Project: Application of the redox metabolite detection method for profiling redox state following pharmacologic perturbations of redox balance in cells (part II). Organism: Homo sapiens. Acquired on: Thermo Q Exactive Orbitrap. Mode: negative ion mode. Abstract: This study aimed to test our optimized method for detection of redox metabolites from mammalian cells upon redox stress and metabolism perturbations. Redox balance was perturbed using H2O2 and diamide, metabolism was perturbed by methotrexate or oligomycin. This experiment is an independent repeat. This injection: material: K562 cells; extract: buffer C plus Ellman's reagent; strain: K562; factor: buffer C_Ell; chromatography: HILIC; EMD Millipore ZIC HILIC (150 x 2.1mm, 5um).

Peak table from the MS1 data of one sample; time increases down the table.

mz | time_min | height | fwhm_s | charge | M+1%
143.916 | 3.10 | 1.5e5 | 19 | - | -
356.058 | 3.10 | 1.1e5 | 13 | - | -
365.082 | 3.10 | 9.3e4 | 15 | - | -
127.077 | 3.10 | 6.6e4 | 19 | - | -
342.097 | 3.14 | 5.6e5 | 33 | 2 | 38
189.068 | 3.14 | 1.9e5 | 28 | - | -
111.009 | 3.14 | 1.8e5 | 32 | - | -
198.990 | 3.14 | 1.3e5 | 11 | - | -
298.003 | 3.14 | 1.2e5 | 16 | - | -
105.936 | 3.14 | 1.2e5 | 13 | - | -
275.980 | 3.14 | 1.2e5 | 11 | - | -
123.902 | 3.14 | 1.0e5 | 22 | - | -
99.009 | 3.14 | 9.4e4 | 34 | - | -
151.000 | 3.14 | 6.6e4 | 13 | - | -
167.005 | 3.14 | 6.3e4 | 13 | - | -
139.023 | 3.14 | 5.7e4 | 35 | - | -
449.970 | 3.16 | 1.1e5 | 38 | - | -
176.021 | 3.17 | 9.5e5 | 15 | 2 | 21
375.032 | 3.17 | 8.8e5 | 12 | 1 | 18
223.986 | 3.17 | 8.5e5 | 61 | - | -
117.056 | 3.17 | 7.4e5 | 24 | - | -
521.992 | 3.17 | 2.2e5 | 15 | 1 | 18
288.109 | 3.17 | 2.0e5 | 16 | - | -
599.021 | 3.17 | 1.9e5 | 14 | 1 | 40
564.138 | 3.17 | 9.7e4 | 11 | 1 | 10
639.198 | 3.17 | 9.0e4 | 28 | - | -
107.934 | 3.17 | 7.9e4 | 13 | - | -
354.987 | 3.17 | 6.4e4 | 11 | - | -
135.045 | 3.17 | 6.3e4 | 9 | - | -
196.985 | 3.17 | 5.8e4 | 11 | - | -
127.030 | 3.21 | 2.6e5 | 11 | - | -
729.092 | 3.21 | 2.3e5 | 11 | - | -
378.989 | 3.21 | 2.2e5 | 17 | 1 | 16
558.836 | 3.21 | 2.1e5 | 19 | - | -
353.072 | 3.21 | 1.9e5 | 11 | - | -
415.024 | 3.21 | 1.6e5 | 13 | 1 | 23
790.525 | 3.21 | 1.1e5 | 9 | - | -
324.904 | 3.21 | 8.8e4 | 12 | - | -
353.079 | 3.21 | 8.2e4 | 11 | - | -
185.155 | 3.21 | 7.9e4 | 13 | - | -
156.966 | 3.21 | 7.0e4 | 9 | - | -
391.005 | 3.21 | 6.4e4 | 15 | - | -
151.000 | 3.21 | 6.1e4 | 11 | - | -
114.936 | 3.21 | 5.9e4 | 15 | - | -
96.978 | 3.21 | 5.9e4 | 11 | - | -
176.039 | 3.25 | 1.0e6 | 15 | - | -
73.030 | 3.25 | 4.8e5 | 69 | - | -
179.000 | 3.25 | 2.6e5 | 19 | - | -
356.049 | 3.25 | 2.4e5 | 15 | 1 | 19
133.058 | 3.25 | 1.3e5 | 19 | - | -
458.876 | 3.25 | 1.2e5 | 15 | - | -
379.144 | 3.25 | 9.9e4 | 23 | - | -
95.980 | 3.25 | 9.8e4 | 78 | - | -
179.004 | 3.25 | 7.3e4 | 9 | - | -
480.996 | 3.25 | 6.4e4 | 13 | - | -
595.207 | 3.25 | 6.3e4 | 6 | - | -
116.929 | 3.28 | 9.5e5 | 28 | - | -
152.971 | 3.28 | 8.2e5 | 36 | 1 | 12
396.999 | 3.28 | 7.5e5 | 25 | - | -
151.964 | 3.28 | 6.0e5 | 28 | - | -
685.205 | 3.28 | 4.4e5 | 35 | - | -
100.986 | 3.28 | 3.7e5 | 95 | - | -
216.933 | 3.28 | 3.6e5 | 19 | - | -
290.979 | 3.28 | 2.5e5 | 20 | - | -
269.249 | 3.28 | 1.5e5 | 16 | - | -
414.920 | 3.28 | 1.3e5 | 12 | - | -
262.919 | 3.28 | 1.1e5 | 12 | - | -
404.166 | 3.28 | 8.3e4 | 19 | - | -
147.030 | 3.28 | 7.1e4 | 41 | - | -
224.986 | 3.28 | 7.1e4 | 9 | - | -
199.983 | 3.28 | 6.8e4 | 11 | - | -
181.051 | 3.28 | 6.6e4 | 9 | - | -
271.985 | 3.28 | 5.8e4 | 4 | - | -
392.987 | 3.32 | 4.2e5 | 17 | 1 | 21
168.966 | 3.32 | 3.4e5 | 19 | - | -
178.984 | 3.32 | 2.5e5 | 11 | - | -
211.062 | 3.32 | 2.2e5 | 11 | - | -
462.900 | 3.32 | 2.0e5 | 14 | - | -
320.913 | 3.32 | 9.5e4 | 21 | - | -
373.085 | 3.32 | 9.0e4 | 15 | - | -
130.015 | 3.32 | 8.4e4 | 13 | - | -
319.598 | 3.32 | 8.2e4 | 13 | - | -
440.945 | 3.32 | 6.2e4 | 13 | - | -
236.125 | 3.32 | 6.0e4 | 13 | - | -
260.923 | 3.35 | 6.0e5 | 37 | - | -
165.019 | 3.35 | 4.5e5 | 118 | - | -
480.892 | 3.35 | 2.9e5 | 17 | - | -
144.067 | 3.35 | 2.5e5 | 15 | - | -
368.975 | 3.35 | 1.6e5 | 18 | - | -
168.013 | 3.35 | 1.3e5 | 9 | - | -
270.008 | 3.35 | 1.3e5 | 11 | - | -
177.997 | 3.35 | 1.2e5 | 24 | - | -
398.003 | 3.35 | 1.1e5 | 25 | - | -
257.031 | 3.35 | 8.3e4 | 11 | - | -
118.041 | 3.35 | 7.6e4 | 17 | - | -
277.120 | 3.35 | 6.1e4 | 13 | - | -
235.134 | 3.35 | 5.7e4 | 4 | - | -
150.986 | 3.39 | 5.4e5 | 19 | - | -
167.989 | 3.39 | 4.3e5 | 17 | - | -
204.981 | 3.39 | 4.1e5 | 13 | - | -
275.988 | 3.39 | 2.8e5 | 16 | - | -
85.030 | 3.39 | 2.2e5 | 45 | - | -
117.019 | 3.39 | 2.0e5 | 15 | - | -
363.109 | 3.39 | 2.0e5 | 18 | - | -
686.208 | 3.39 | 1.8e5 | 42 | 1 | 38
575.093 | 3.39 | 1.7e5 | 10 | 1 | 25
242.013 | 3.39 | 1.6e5 | 11 | - | -
165.997 | 3.39 | 1.6e5 | 67 | - | -
226.018 | 3.39 | 1.5e5 | 18 | - | -
220.147 | 3.39 | 1.1e5 | 6 | - | -
309.117 | 3.39 | 7.6e4 | 6 | - | -
232.119 | 3.39 | 7.2e4 | 9 | - | -
353.098 | 3.39 | 7.1e4 | 9 | - | -
334.096 | 3.39 | 7.0e4 | 11 | - | -
597.075 | 3.39 | 6.1e4 | 4 | - | -
243.135 | 3.39 | 5.6e4 | 6 | - | -
398.953 | 3.42 | 7.9e5 | 21 | 1 | 17
135.971 | 3.42 | 4.2e5 | 26 | - | -
89.024 | 3.42 | 3.5e5 | 95 | - | -
267.124 | 3.42 | 2.3e5 | 8 | - | -
134.895 | 3.42 | 2.0e5 | 24 | - | -
320.102 | 3.42 | 1.2e5 | 4 | - | -
97.983 | 3.42 | 1.1e5 | 28 | - | -
228.205 | 3.42 | 9.2e4 | 6 | - | -
267.233 | 3.42 | 8.3e4 | 4 | - | -
249.150 | 3.42 | 5.9e4 | 4 | - | -
307.989 | 3.42 | 5.7e4 | 9 | - | -
124.991 | 3.46 | 1.1e6 | 13 | - | -
351.103 | 3.46 | 9.6e5 | 27 | - | -
552.936 | 3.46 | 3.6e5 | 6 | - | -
195.004 | 3.46 | 3.2e5 | 80 | - | -
145.051 | 3.46 | 3.1e5 | 13 | - | -
167.994 | 3.46 | 2.3e5 | 13 | - | -
488.912 | 3.46 | 2.0e5 | 12 | - | -
256.092 | 3.46 | 1.4e5 | 5 | - | -
133.042 | 3.46 | 1.3e5 | 13 | - | -
321.985 | 3.46 | 1.2e5 | 16 | - | -
220.019 | 3.46 | 9.6e4 | 9 | - | -
250.145 | 3.48 | 1.3e5 | 14 | - | -
200.966 | 3.50 | 4.9e5 | 19 | - | -
297.153 | 3.50 | 3.3e5 | 13 | 1 | 23
220.179 | 3.50 | 3.2e5 | 110 | - | -
322.981 | 3.50 | 2.8e5 | 13 | - | -
191.020 | 3.50 | 2.3e5 | 24 | - | -
464.893 | 3.50 | 1.3e5 | 4 | - | -
375.940 | 3.50 | 1.3e5 | 8 | - | -
672.911 | 3.50 | 1.3e5 | 11 | - | -
220.147 | 3.50 | 1.2e5 | 4 | - | -
342.097 | 3.53 | 6.3e5 | 4 | - | -
229.135 | 3.53 | 5.6e5 | 17 | 1 | 19
136.994 | 3.53 | 4.6e5 | 88 | - | -
152.995 | 3.53 | 4.2e5 | 9 | - | -
404.930 | 3.53 | 3.7e5 | 18 | - | -
307.961 | 3.53 | 3.3e5 | 17 | - | -
253.217 | 3.53 | 2.5e5 | 9 | - | -
352.106 | 3.53 | 2.0e5 | 18 | - | -
264.160 | 3.53 | 1.8e5 | 9 | - | -
426.696 | 3.53 | 1.5e5 | 13 | - | -
294.969 | 3.53 | 1.4e5 | 11 | - | -
448.919 | 3.57 | 1.0e6 | 26 | 1 | 30
426.977 | 3.57 | 9.3e5 | 21 | - | -
184.952 | 3.57 | 7.5e5 | 13 | - | -
152.982 | 3.57 | 6.7e5 | 9 | - | -
255.089 | 3.57 | 6.4e5 | 18 | - | -
898.850 | 3.57 | 5.0e5 | 15 | - | -
321.966 | 3.57 | 3.3e5 | 15 | - | -
80.965 | 3.57 | 3.3e5 | 116 | - | -
150.002 | 3.57 | 2.9e5 | 82 | - | -
426.882 | 3.57 | 2.7e5 | 15 | - | -
267.091 | 3.57 | 2.5e5 | 20 | - | -
80.980 | 3.57 | 2.4e5 | 15 | - | -
281.089 | 3.57 | 1.7e5 | 13 | - | -
262.962 | 3.57 | 1.5e5 | 11 | - | -
312.172 | 3.57 | 1.3e5 | 33 | - | -
81.046 | 3.60 | 7.7e5 | 77 | - | -
430.941 | 3.60 | 7.1e5 | 22 | - | -
150.056 | 3.60 | 5.4e5 | 13 | - | -
427.971 | 3.60 | 4.1e5 | 15 | - | -
229.130 | 3.60 | 3.5e5 | 10 | - | -
122.995 | 3.60 | 3.2e5 | 9 | - | -
188.953 | 3.60 | 3.0e5 | 11 | - | -
231.955 | 3.60 | 1.8e5 | 6 | - | -
242.176 | 3.60 | 1.2e5 | 6 | - | -
184.970 | 3.64 | 8.9e5 | 19 | - | -
139.964 | 3.64 | 8.8e5 | 23 | - | -
302.967 | 3.64 | 5.4e5 | 21 | - | -
111.986 | 3.64 | 3.9e5 | 17 | - | -
109.987 | 3.64 | 3.8e5 | 11 | - | -
258.977 | 3.64 | 2.8e5 | 6 | - | -
184.953 | 3.67 | 9.2e5 | 11 | - | -
184.968 | 3.67 | 6.4e5 | 15 | - | -
638.028 | 3.67 | 2.3e5 | 9 | - | -
297.047 | 3.67 | 2.0e5 | 6 | - | -
153.007 | 3.71 | 9.4e5 | 21 | - | -
155.963 | 3.71 | 9.2e5 | 26 | - | -
113.960 | 3.71 | 8.7e5 | 21 | - | -
105.022 | 3.71 | 6.3e5 | 26 | - | -
106.736 | 3.71 | 6.3e5 | 21 | - | -
95.014 | 3.71 | 5.4e5 | 19 | - | -
190.970 | 3.71 | 5.0e5 | 19 | - | -
200.956 | 3.71 | 4.9e5 | 13 | - | -
335.947 | 3.71 | 3.9e5 | 20 | - | -
293.953 | 3.71 | 3.6e5 | 14 | - | -
524.867 | 3.71 | 2.7e5 | 5 | - | -
241.218 | 3.71 | 2.2e5 | 4 | - | -
263.955 | 3.73 | 2.4e5 | 11 | - | -
155.976 | 3.74 | 8.3e5 | 28 | - | -
268.046 | 3.74 | 6.2e5 | 6 | - | -
167.959 | 3.74 | 4.8e5 | 15 | - | -
83.991 | 3.74 | 4.2e5 | 17 | - | -
308.960 | 3.74 | 3.3e5 | 14 | - | -
426.994 | 3.74 | 3.2e5 | 11 | - | -
253.217 | 3.74 | 2.8e5 | 4 | - | -
426.708 | 3.74 | 2.3e5 | 11 | - | -
108.975 | 3.78 | 6.8e5 | 19 | - | -
140.971 | 3.82 | 5.2e5 | 11 | - | -
277.995 | 3.82 | 3.6e5 | 6 | - | -
395.173 | 3.85 | 6.3e5 | 8 | - | -
394.752 | 3.85 | 5.9e5 | 6 | - | -
109.983 | 3.89 | 9.6e5 | 26 | - | -
290.105 | 3.89 | 6.3e5 | 18 | - | -
301.012 | 3.92 | 4.7e5 | 6 | - | -
394.877 | 3.99 | 1.0e6 | 6 | - | -
305.979 | 4.03 | 1.1e6 | 11 | - | -
396.934 | 4.03 | 9.1e5 | 11 | - | -
234.985 | 4.17 | 8.7e5 | 11 | - | -
258.497 | 4.44 | 4.1e5 | 17 | - | -
258.548 | 4.65 | 4.2e5 | 11 | - | -
259.966 | 4.72 | 6.2e5 | 8 | - | -
233.986 | 4.77 | 6.5e5 | 11 | - | -
257.939 | 4.80 | 6.3e5 | 8 | - | -
278.984 | 4.80 | 6.0e5 | 9 | - | -
325.185 | 4.84 | 8.6e5 | 4 | - | -
138.002 | 4.84 | 8.1e5 | 19 | - | -
148.994 | 4.84 | 7.7e5 | 8 | - | -
178.992 | 4.84 | 6.4e5 | 13 | - | -
154.997 | 4.84 | 5.7e5 | 17 | - | -
495.894 | 4.86 | 3.9e5 | 20 | - | -
372.957 | 4.88 | 5.8e5 | 6 | - | -
394.886 | 4.88 | 5.4e5 | 6 | - | -
394.909 | 4.88 | 5.3e5 | 11 | - | -
258.028 | 4.88 | 5.3e5 | 9 | - | -
135.030 | 4.88 | 4.9e5 | 13 | - | -
144.067 | 4.91 | 7.0e5 | 8 | - | -
197.977 | 4.91 | 7.0e5 | 9 | - | -
395.060 | 4.91 | 6.7e5 | 9 | - | -
322.989 | 4.91 | 3.2e5 | 17 | - | -
128.035 | 4.95 | 4.7e5 | 15 | - | -
233.977 | 4.95 | 4.3e5 | 6 | - | -
307.004 | 4.95 | 4.1e5 | 6 | - | -
394.763 | 4.98 | 6.6e5 | 9 | - | -
592.002 | 4.98 | 4.5e5 | 10 | - | -
234.970 | 4.98 | 4.5e5 | 6 | - | -
227.202 | 4.98 | 4.2e5 | 67 | - | -
417.951 | 4.98 | 3.7e5 | 6 | - | -
261.990 | 4.98 | 3.3e5 | 9 | - | -
606.055 | 4.98 | 2.6e5 | 11 | - | -
281.249 | 5.02 | 1.1e6 | 67 | - | -
270.043 | 5.02 | 5.5e5 | 23 | - | -
394.757 | 5.02 | 4.4e5 | 10 | - | -
345.001 | 5.02 | 3.9e5 | 4 | - | -
395.181 | 5.02 | 3.4e5 | 9 | - | -
258.089 | 5.02 | 2.6e5 | 9 | - | -
196.041 | 5.05 | 7.1e5 | 23 | - | -
278.013 | 5.05 | 5.7e5 | 19 | - | -
122.001 | 5.05 | 5.0e5 | 19 | - | -
228.024 | 5.05 | 4.3e5 | 13 | - | -
199.171 | 5.05 | 3.9e5 | 205 | - | -
271.995 | 5.05 | 3.6e5 | 9 | - | -
290.013 | 5.05 | 2.5e5 | 11 | - | -
336.020 | 5.05 | 2.2e5 | 11 | - | -
278.984 | 5.05 | 1.7e5 | 11 | - | -
187.023 | 5.09 | 6.7e5 | 19 | - | -
180.993 | 5.09 | 4.5e5 | 19 | - | -
339.201 | 5.09 | 3.1e5 | 75 | - | -
283.265 | 5.12 | 5.0e5 | 43 | - | -
228.979 | 5.12 | 3.3e5 | 5 | - | -
226.084 | 5.12 | 2.9e5 | 11 | - | -
395.056 | 5.12 | 2.6e5 | 4 | - | -
606.053 | 5.12 | 1.7e5 | 6 | - | -
316.040 | 5.14 | 3.9e5 | 12 | - | -
306.967 | 5.14 | 3.1e5 | 6 | - | -
594.980 | 5.14 | 1.8e5 | 26 | - | -
103.040 | 5.16 | 1.0e6 | 17 | - | -
91.022 | 5.16 | 1.0e6 | 60 | - | -
231.012 | 5.16 | 5.3e5 | 6 | - | -
95.014 | 5.16 | 5.0e5 | 21 | - | -
91.040 | 5.16 | 5.0e5 | 13 | - | -
84.331 | 5.16 | 4.6e5 | 30 | - | -
218.024 | 5.16 | 2.8e5 | 23 | - | -
425.990 | 5.16 | 2.3e5 | 6 | - | -
253.218 | 5.16 | 2.1e5 | 6 | - | -
326.188 | 5.16 | 1.5e5 | 11 | - | -
780.953 | 5.20 | 9.0e5 | 28 | - | -
274.998 | 5.20 | 3.6e5 | 11 | - | -
271.035 | 5.20 | 2.2e5 | 15 | - | -
220.008 | 5.20 | 1.9e5 | 11 | - | -
394.762 | 5.20 | 1.8e5 | 6 | - | -
235.171 | 5.20 | 1.6e5 | 15 | - | -
244.008 | 5.20 | 1.5e5 | 6 | - | -
333.020 | 5.21 | 1.4e5 | 13 | - | -
834.906 | 5.23 | 4.7e5 | 23 | - | -
169.098 | 5.23 | 2.7e5 | 9 | - | -
395.031 | 5.23 | 1.4e5 | 13 | - | -
378.971 | 5.23 | 1.0e5 | 6 | - | -
427.941 | 5.23 | 1.0e5 | 6 | - | -
157.124 | 5.27 | 7.9e5 | 212 | - | -
81.046 | 5.27 | 6.6e5 | 41 | - | -
84.332 | 5.27 | 6.0e5 | 30 | - | -
729.999 | 5.27 | 4.4e5 | 17 | - | -
171.139 | 5.27 | 3.7e5 | 199 | - | -
762.970 | 5.27 | 3.2e5 | 15 | - | -
278.020 | 5.27 | 1.6e5 | 9 | - | -
675.174 | 5.27 | 1.1e5 | 11 | - | -
259.970 | 5.27 | 1.0e5 | 4 | - | -
261.010 | 5.27 | 9.3e4 | 4 | - | -
311.169 | 5.30 | 5.9e5 | 75 | 1 | 25
362.970 | 5.30 | 4.2e5 | 13 | - | -
625.952 | 5.30 | 4.1e5 | 31 | 1 | 31
417.951 | 5.30 | 2.5e5 | 19 | - | -
241.217 | 5.30 | 2.3e5 | 9 | - | -
180.034 | 5.30 | 2.3e5 | 13 | - | -
297.048 | 5.30 | 2.0e5 | 6 | - | -
256.237 | 5.30 | 1.8e5 | 63 | - | -
395.171 | 5.30 | 1.6e5 | 11 | - | -
366.003 | 5.30 | 1.3e5 | 9 | - | -
394.872 | 5.30 | 1.2e5 | 9 | - | -
294.180 | 5.30 | 1.1e5 | 11 | - | -
228.205 | 5.30 | 9.7e4 | 9 | - | -
586.994 | 5.32 | 7.5e5 | 56 | - | -
363.017 | 5.34 | 3.7e5 | 23 | - | -
131.084 | 5.34 | 3.6e5 | 17 | - | -
748.981 | 5.34 | 2.9e5 | 17 | - | -
80.780 | 5.34 | 2.9e5 | 23 | - | -
781.955 | 5.34 | 2.7e5 | 17 | 1 | 60
363.012 | 5.34 | 2.4e5 | 15 | - | -
463.921 | 5.34 | 2.4e5 | 17 | - | -
129.092 | 5.34 | 1.9e5 | 15 | - | -
385.979 | 5.34 | 1.9e5 | 18 | - | -
216.030 | 5.34 | 1.6e5 | 9 | - | -
288.918 | 5.34 | 1.4e5 | 9 | - | -
284.268 | 5.34 | 1.2e5 | 13 | - | -
294.994 | 5.34 | 1.2e5 | 13 | - | -
340.204 | 5.36 | 9.5e4 | 9 | - | -
395.941 | 5.36 | 8.9e4 | 11 | - | -
135.971 | 5.37 | 2.5e5 | 21 | - | -
80.779 | 5.37 | 2.2e5 | 26 | - | -
271.995 | 5.37 | 1.8e5 | 6 | - | -
264.161 | 5.37 | 1.4e5 | 11 | - | -
422.231 | 5.37 | 1.2e5 | 17 | - | -
229.978 | 5.37 | 1.1e5 | 15 | - | -
555.022 | 5.41 | 9.8e5 | 17 | 1 | 25
384.976 | 5.41 | 9.0e5 | 23 | - | -
462.919 | 5.41 | 7.8e5 | 27 | - | -
130.082 | 5.41 | 7.0e5 | 9 | - | -
425.989 | 5.41 | 3.1e5 | 16 | - | -
593.978 | 5.41 | 3.0e5 | 21 | - | -
89.013 | 5.41 | 2.6e5 | 13 | - | -
282.252 | 5.41 | 2.3e5 | 22 | - | -
76.970 | 5.41 | 1.7e5 | 11 | - | -
424.968 | 5.41 | 1.6e5 | 28 | - | -
343.968 | 5.41 | 1.6e5 | 13 | - | -
263.023 | 5.41 | 1.5e5 | 14 | - | -
311.995 | 5.41 | 1.5e5 | 9 | - | -
274.993 | 5.41 | 1.5e5 | 4 | - | -
496.887 | 5.41 | 1.4e5 | 11 | - | -
277.943 | 5.41 | 1.2e5 | 4 | - | -
242.176 | 5.41 | 1.2e5 | 6 | - | -
574.082 | 5.41 | 1.1e5 | 11 | - | -
689.189 | 5.41 | 9.7e4 | 6 | - | -
317.103 | 5.41 | 8.1e4 | 4 | - | -
236.125 | 5.41 | 7.5e4 | 6 | - | -
89.047 | 5.44 | 7.9e5 | 11 | - | -
89.015 | 5.44 | 6.0e5 | 11 | - | -
802.934 | 5.44 | 3.0e5 | 17 | - | -
286.920 | 5.44 | 2.9e5 | 36 | - | -
587.996 | 5.44 | 2.7e5 | 26 | - | -
190.036 | 5.44 | 1.4e5 | 11 | - | -
427.941 | 5.44 | 1.3e5 | 6 | - | -
585.981 | 5.44 | 1.3e5 | 26 | - | -
265.148 | 5.44 | 1.2e5 | 9 | - | -
337.013 | 5.44 | 1.0e5 | 6 | - | -
394.878 | 5.44 | 9.8e4 | 4 | - | -
229.959 | 5.44 | 9.1e4 | 11 | - | -
342.599 | 5.48 | 1.8e5 | 6 | - | -
336.021 | 5.48 | 1.8e5 | 21 | - | -
239.140 | 5.48 | 1.8e5 | 13 | - | -
298.990 | 5.48 | 1.2e5 | 6 | - | -
250.145 | 5.48 | 1.2e5 | 6 | - | -
223.028 | 5.48 | 9.7e4 | 4 | - | -
297.244 | 5.48 | 7.3e4 | 6 | - | -
584.978 | 5.52 | 4.0e5 | 32 | - | -
116.929 | 5.52 | 2.6e5 | 23 | - | -
245.030 | 5.52 | 2.4e5 | 16 | - | -
492.895 | 5.52 | 1.2e5 | 6 | - | -
242.177 | 5.52 | 1.1e5 | 6 | - | -
238.128 | 5.52 | 9.9e4 | 6 | - | -
179.056 | 5.55 | 3.6e5 | 17 | - | -
275.029 | 5.55 | 1.8e5 | 9 | - | -
566.111 | 5.55 | 1.7e5 | 15 | - | -
